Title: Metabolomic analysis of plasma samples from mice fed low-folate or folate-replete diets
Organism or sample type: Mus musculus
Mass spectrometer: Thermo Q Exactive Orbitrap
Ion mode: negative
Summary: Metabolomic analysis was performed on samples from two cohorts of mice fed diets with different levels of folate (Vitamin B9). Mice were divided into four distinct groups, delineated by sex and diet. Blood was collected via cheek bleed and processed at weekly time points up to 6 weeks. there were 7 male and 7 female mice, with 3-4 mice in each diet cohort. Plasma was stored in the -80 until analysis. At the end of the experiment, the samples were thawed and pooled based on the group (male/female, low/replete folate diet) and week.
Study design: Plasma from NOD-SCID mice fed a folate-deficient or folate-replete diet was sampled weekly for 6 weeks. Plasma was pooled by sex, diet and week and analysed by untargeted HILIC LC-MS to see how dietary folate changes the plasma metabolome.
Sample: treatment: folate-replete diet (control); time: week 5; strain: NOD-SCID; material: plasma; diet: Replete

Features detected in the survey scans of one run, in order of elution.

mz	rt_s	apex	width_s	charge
231.088	472	2.7e4	74	-
153.031	472	2.2e4	18	-
196.099	472	2.2e4	17	-
216.088	474	4.6e4	14	-
156.952	474	2.8e4	89	-
189.041	474	2.1e4	19	-
968.468	475	2.8e4	17	-
159.078	475	2.2e4	8	-
967.134	476	3.5e4	24	-
246.982	476	2.7e4	11	-
292.892	477	2.0e5	86	-
101.025	477	1.6e5	16	-
310.903	477	1.2e5	84	-
283.069	477	6.7e4	11	-
216.100	477	5.7e4	16	-
290.069	477	3.4e4	11	-
327.161	477	2.7e4	11	-
197.083	477	2.3e4	38	-
167.014	477	2.1e4	10	-
222.099	478	7.3e4	11	-
328.926	478	3.5e4	93	-
83.014	478	2.6e4	8	-
158.119	478	2.5e4	14	-
279.907	478	2.5e4	21	-
224.057	480	4.7e4	12	-
299.069	480	3.3e4	8	-
141.018	480	2.8e4	18	-
416.081	480	2.4e4	14	-
225.089	481	3.3e4	21	-
359.881	481	2.7e4	43	-
166.047	481	2.4e4	7	-
285.135	481	2.2e4	25	-
251.078	482	5.1e4	11	-
120.997	482	2.4e4	44	-
176.930	482	2.1e4	20	-
290.030	483	4.3e4	36	-
282.034	483	3.8e4	12	-
166.062	483	2.7e4	6	-
294.905	483	2.3e4	22	-
361.008	484	2.0e5	14	1
242.115	484	1.5e5	17	-
283.031	484	1.4e5	14	-
301.105	484	6.9e4	12	-
132.031	484	6.2e4	12	-
360.012	484	5.6e4	12	-
215.033	484	5.0e4	13	-
314.072	484	4.2e4	13	-
306.077	484	3.0e4	83	-
458.841	484	2.8e4	43	-
371.067	484	2.7e4	61	-
148.992	484	2.4e4	8	-
306.103	484	2.4e4	8	-
870.219	484	2.4e4	14	-
125.025	484	2.2e4	18	-
367.107	486	3.9e4	8	-
137.987	486	3.2e4	30	-
377.984	486	2.7e4	36	-
438.986	487	4.3e4	14	-
244.906	487	4.2e4	43	-
383.115	487	3.3e4	12	-
239.105	487	3.0e4	14	-
201.125	487	2.4e4	8	-
153.017	487	2.3e4	8	-
194.940	488	1.4e5	96	-
206.951	488	4.3e4	40	-
220.083	488	4.3e4	10	-
195.076	488	2.3e4	9	-
316.982	489	7.7e4	11	-
315.985	489	2.3e4	8	-
386.974	489	2.2e4	12	-
299.914	489	2.2e4	27	-
323.080	489	2.1e4	5	-
188.940	490	8.8e4	43	-
380.864	490	4.2e4	36	-
146.083	490	3.5e4	23	-
308.996	490	2.7e4	8	-
141.056	490	2.5e4	94	-
162.961	491	1.3e5	49	-
338.005	491	1.1e5	11	-
228.932	491	9.7e4	42	-
312.012	491	6.9e4	40	-
102.056	491	6.1e4	39	-
156.956	491	5.2e4	37	-
398.874	491	4.0e4	40	-
131.072	491	2.6e4	45	-
140.966	491	2.5e4	36	-
415.982	491	2.4e4	6	-
254.907	491	2.3e4	25	-
287.053	493	1.3e5	12	1
122.968	493	8.9e4	118	-
134.974	493	7.8e4	94	-
175.062	493	7.3e4	15	-
111.020	493	7.1e4	18	-
869.619	493	5.5e4	13	-
204.031	493	3.8e4	19	-
420.856	493	3.2e4	38	-
166.035	493	2.3e4	8	-
181.062	493	2.2e4	25	-
279.907	493	2.2e4	11	-
186.021	494	3.9e4	8	-
166.062	494	3.0e4	24	-
180.959	495	4.1e4	33	-
155.083	495	3.8e4	178	-
94.984	495	3.7e4	49	-
400.954	495	3.1e4	13	-
152.996	495	3.1e4	11	-
294.968	495	2.8e4	8	-
360.889	495	2.3e4	33	-
107.050	495	2.1e4	74	-
170.029	495	2.1e4	11	-
167.029	496	1.4e5	13	-
378.110	496	5.9e4	11	-
167.079	496	5.4e4	12	-
340.987	496	3.9e4	12	-
966.911	496	3.7e4	8	-
396.972	496	3.3e4	8	-
115.004	496	3.3e4	74	-
307.036	496	3.1e4	8	-
152.072	496	2.9e4	94	-
208.099	496	2.7e4	39	-
328.156	496	2.7e4	64	-
134.961	496	2.6e4	34	-
222.916	496	2.6e4	42	-
167.007	496	2.4e4	7	-
297.244	496	2.4e4	24	-
244.083	496	2.3e4	61	-
250.948	496	2.1e4	8	-
228.996	497	2.2e5	11	-
244.970	497	4.7e4	11	-
400.092	497	4.1e4	12	-
86.025	497	3.4e4	192	-
255.954	497	3.2e4	8	-
125.061	497	2.8e4	16	-
182.032	499	2.1e5	9	-
448.933	499	5.7e4	11	-
739.767	499	5.5e4	9	-
173.082	499	5.5e4	18	-
806.927	499	5.2e4	9	-
139.026	499	5.0e4	11	-
378.048	499	5.0e4	9	-
165.006	499	4.8e4	9	-
379.014	499	4.4e4	6	-
207.002	499	3.1e4	6	-
246.994	499	2.8e4	7	-
260.929	499	2.7e4	31	-
362.969	499	2.7e4	8	-
149.061	499	2.6e4	157	-
359.099	499	2.5e4	12	-
160.062	499	2.4e4	12	-
125.098	499	2.3e4	14	-
245.115	500	2.3e5	12	-
124.015	500	9.0e4	12	-
211.002	500	7.7e4	11	-
183.016	500	5.5e4	9	-
444.961	500	4.1e4	11	-
195.052	500	4.0e4	15	-
204.978	500	3.9e4	9	-
739.849	500	3.6e4	21	-
356.066	500	3.4e4	8	-
264.920	500	3.1e4	12	-
93.019	500	2.8e4	37	-
78.919	501	1.3e5	5	-
163.025	501	7.1e4	12	-
229.072	501	5.5e4	157	-
514.191	501	5.2e4	11	-
213.077	501	4.0e4	152	-
199.955	501	2.5e4	139	-
216.922	501	2.3e4	18	-
151.052	501	2.2e4	11	-
169.850	502	2.1e5	7	-
167.852	502	1.5e5	7	-
177.041	502	1.0e5	11	-
171.848	502	7.1e4	7	-
347.048	502	4.5e4	8	-
74.994	502	3.2e4	51	-
267.097	502	2.8e4	7	-
303.059	503	1.2e5	8	-
222.765	503	7.1e4	6	-
224.763	503	5.7e4	6	-
332.126	503	5.6e4	11	-
103.004	503	5.1e4	12	-
325.041	503	4.6e4	6	-
413.073	503	4.2e4	6	-
219.012	503	3.6e4	5	-
316.982	504	2.1e5	11	-
334.993	504	1.3e5	9	-
888.023	504	1.1e5	7	-
888.223	504	7.1e4	11	-
386.973	504	5.7e4	7	-
270.946	504	5.3e4	9	-
308.996	504	4.9e4	7	-
246.948	504	4.9e4	9	-
284.984	504	4.3e4	8	-
394.959	504	4.3e4	9	-
285.135	504	2.5e4	8	-
252.885	506	2.4e5	14	-
176.818	506	2.4e5	8	-
181.072	506	1.8e5	9	-
180.813	506	1.6e5	8	-
332.860	506	1.4e5	13	-
97.004	506	1.4e5	9	-
223.799	506	1.2e5	8	-
127.898	506	1.1e5	75	-
221.801	506	9.7e4	8	-
238.008	506	9.1e4	9	-
368.126	506	9.1e4	8	-
225.797	506	8.0e4	7	-
346.082	506	7.9e4	8	-
179.019	506	6.2e4	9	-
272.944	506	6.1e4	7	-
264.759	506	5.8e4	7	-
262.757	506	5.5e4	8	-
887.822	506	5.3e4	16	2
323.080	506	5.2e4	9	-
260.759	506	5.1e4	9	-
248.946	506	4.8e4	11	-
142.918	506	4.7e4	8	-
337.064	506	4.4e4	5	-
157.012	506	4.0e4	7	-
110.976	506	3.6e4	8	-
325.096	506	2.9e4	6	-
93.001	506	2.7e4	15	-
304.709	506	2.7e4	5	-
807.201	507	6.6e4	25	-
279.054	507	6.3e4	7	-
315.985	507	5.3e4	8	-
807.109	507	4.7e4	16	-
111.045	507	2.6e4	102	-
306.708	507	2.6e4	6	-
266.755	507	2.6e4	6	-
166.041	507	2.2e4	41	-
214.784	508	1.2e5	7	-
257.820	508	1.1e5	5	-
216.781	508	1.1e5	8	-
213.785	508	1.1e5	6	-
807.020	508	8.5e4	7	-
807.293	508	8.2e4	7	-
212.786	508	7.8e4	7	-
215.782	508	6.8e4	5	-
211.787	508	5.8e4	5	-
986.581	508	4.8e4	8	-
189.041	508	2.3e4	19	-
254.883	509	2.5e5	13	-
330.862	509	1.5e5	12	1
214.996	509	1.4e5	7	-
344.147	509	1.1e5	9	-
255.823	509	1.1e5	5	-
807.383	509	8.6e4	4	-
218.779	509	5.8e4	6	-
216.993	509	4.6e4	6	-
224.980	509	3.3e4	8	-
223.135	509	2.5e4	8	-
236.174	509	2.3e4	40	-
224.014	510	1.0e5	7	-
192.989	510	6.1e4	7	-
394.858	510	4.4e4	13	-
152.940	510	3.7e4	8	-
230.917	510	3.7e4	5	-
318.878	510	3.6e4	7	-
228.088	510	3.4e4	19	-
219.046	510	3.4e4	11	-
253.884	510	2.9e4	12	-
217.049	511	1.1e5	13	-
316.881	511	7.4e4	8	-
136.878	511	6.4e4	9	-
138.876	511	5.9e4	9	-
140.873	511	2.8e4	6	-
116.080	511	2.3e4	80	-
239.116	513	1.2e5	9	-
114.031	513	9.6e4	15	-
72.352	513	5.2e4	6	-
232.083	513	4.4e4	11	-
94.993	513	3.3e4	29	-
216.088	513	3.2e4	9	-
195.011	513	2.9e4	7	-
219.088	513	2.5e4	11	-
417.181	514	1.1e5	9	-
686.120	514	1.0e5	12	1
136.892	514	1.0e5	16	-
218.807	514	9.1e4	29	-
269.901	514	5.8e4	9	-
994.797	514	5.8e4	8	-
570.170	514	5.5e4	13	-
72.239	514	4.2e4	14	-
388.879	514	4.0e4	9	-
203.093	514	3.8e4	14	-
285.046	514	3.7e4	9	-
212.057	514	3.2e4	7	-
346.880	514	3.2e4	13	-
217.072	514	3.1e4	96	-
396.168	514	3.0e4	101	-
311.115	514	2.4e4	27	-
439.877	514	2.4e4	6	-
300.121	514	2.3e4	21	-
233.925	515	2.2e5	11	1
160.842	515	1.6e5	13	-
72.241	515	1.5e5	13	-
364.891	515	1.5e5	11	1
234.922	515	1.3e5	12	-
270.899	515	1.3e5	11	-
150.887	515	1.2e5	12	-
218.812	515	1.2e5	25	-
304.017	515	1.2e5	14	-
337.899	515	1.0e5	8	-
142.999	515	7.1e4	15	-
440.874	515	6.3e4	8	-
290.906	515	6.1e4	11	-
247.041	515	5.1e4	11	-
72.462	515	5.0e4	11	-
370.869	515	3.9e4	12	-
159.846	515	3.4e4	8	-
384.973	515	3.1e4	14	-
326.761	515	2.7e4	7	-
311.913	516	2.3e5	8	-
98.967	516	2.3e5	12	-
648.147	516	2.1e5	13	1
130.890	516	2.1e5	8	-
329.924	516	2.0e5	8	-
211.932	516	2.0e5	11	1
257.925	516	2.0e5	8	-
268.801	516	1.9e5	11	-
198.089	516	1.9e5	8	-
162.840	516	1.5e5	14	-
152.884	516	1.4e5	12	-
212.929	516	1.2e5	11	-
270.798	516	1.1e5	11	-
259.921	516	1.1e5	9	-
262.094	516	1.0e5	8	-
335.903	516	1.0e5	8	-
132.887	516	9.7e4	6	-
266.804	516	8.8e4	12	-
214.811	516	7.6e4	27	-
306.014	516	7.6e4	13	-
275.936	516	7.4e4	9	-
329.153	516	7.2e4	12	-
406.903	516	6.4e4	6	-
260.919	516	6.3e4	14	-
219.809	516	6.2e4	28	-
990.799	516	6.1e4	7	-
361.976	516	6.1e4	13	-
338.896	516	5.6e4	7	-
311.126	516	5.6e4	9	-
164.837	516	5.3e4	13	-
419.178	516	5.2e4	11	-
277.932	516	5.1e4	12	-
272.796	516	5.1e4	9	-
135.895	516	4.7e4	12	-
991.022	516	4.4e4	12	-
212.840	516	4.0e4	9	-
110.899	516	3.8e4	15	-
379.910	516	3.5e4	6	-
301.105	516	3.2e4	11	-
297.244	516	3.1e4	13	-
125.061	516	3.0e4	5	-
278.929	516	2.8e4	9	-
172.073	516	2.7e4	7	-
269.104	516	2.3e4	8	-
128.892	517	1.8e5	8	-
96.922	517	1.2e5	12	-
216.811	517	1.1e5	28	-
144.870	517	9.0e4	8	-
986.693	517	8.7e4	11	-
363.973	517	8.3e4	11	-
260.981	517	7.1e4	15	-
217.809	517	6.9e4	21	-
421.931	517	6.7e4	11	-
154.881	517	5.8e4	9	-
275.054	517	5.4e4	12	-
990.576	517	5.2e4	6	-
419.934	517	4.9e4	9	-
284.776	517	4.9e4	9	-
987.024	517	4.6e4	22	-
105.019	517	4.6e4	25	-
423.928	517	3.9e4	11	-
162.843	517	3.7e4	7	-
479.890	517	3.6e4	8	-
365.970	517	3.5e4	7	-
390.875	517	3.5e4	11	-
163.025	517	3.1e4	6	-
161.843	517	3.1e4	8	-
141.067	517	3.0e4	15	-
150.002	517	2.9e4	186	-
138.860	519	1.5e5	21	-
220.808	519	1.3e5	25	-
146.867	519	1.0e5	9	-
173.010	519	8.3e4	14	-
99.009	519	6.3e4	46	-
108.902	519	6.3e4	13	-
208.846	519	5.3e4	8	-
111.009	519	4.8e4	26	-
210.940	519	4.7e4	11	-
792.537	519	4.4e4	9	-
88.004	519	4.0e4	11	-
379.947	519	3.9e4	6	-
294.994	519	3.8e4	12	-
396.985	519	3.7e4	8	-
282.778	519	3.4e4	6	-
328.758	519	2.3e4	7	-
318.011	520	1.4e5	9	-
94.982	520	7.6e4	8	-
